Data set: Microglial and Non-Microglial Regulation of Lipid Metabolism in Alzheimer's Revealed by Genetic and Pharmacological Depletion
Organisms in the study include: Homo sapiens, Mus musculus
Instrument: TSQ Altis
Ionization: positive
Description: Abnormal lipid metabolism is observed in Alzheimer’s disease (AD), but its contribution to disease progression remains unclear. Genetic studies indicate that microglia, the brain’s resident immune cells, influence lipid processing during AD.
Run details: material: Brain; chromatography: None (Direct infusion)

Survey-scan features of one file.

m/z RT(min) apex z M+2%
826.5 5.59 4.4e5 - -
805.9 5.59 3.9e5 - -
644.4 5.59 3.9e5 - -
719.5 5.60 5.2e5 - -
888.3 5.60 4.0e5 - -
731.4 5.60 3.9e5 - -
834.6 5.63 1.2e6 - -
632.3 5.63 8.2e5 - -
836.4 5.63 4.5e5 - -
711.7 5.63 4.2e5 - -
744.6 5.63 3.9e5 - -
978.5 5.64 4.0e5 1 -
730.4 5.66 8.9e5 - -
658.5 5.66 4.3e5 - -
719.8 5.67 5.9e5 - -
746.8 5.67 4.2e5 - -
615.3 5.67 4.1e5 - -
752.7 5.68 6.7e5 - -
824.4 5.70 1.3e6 1 -
756.5 5.71 8.7e5 - -
619.0 5.71 5.2e5 - -
786.8 5.71 5.1e5 - -
920.3 5.71 4.3e5 - -
751.4 5.72 3.8e5 - -
826.5 5.74 8.9e5 - -
778.6 5.74 5.8e5 - -
720.6 5.74 4.3e5 - -
884.5 5.75 5.7e5 1 -
684.4 5.75 3.8e5 - -
696.4 5.76 1.7e6 - -
832.5 5.76 1.3e6 - -
956.6 5.76 3.8e5 - -
690.1 5.79 4.5e5 - -
773.1 5.80 6.2e5 - -
897.3 5.80 6.1e5 1 -
606.4 5.80 5.4e5 - -
655.1 5.80 4.5e5 - -
631.1 5.82 3.9e5 - -
934.5 5.83 5.2e5 - -
687.7 5.83 4.2e5 - -
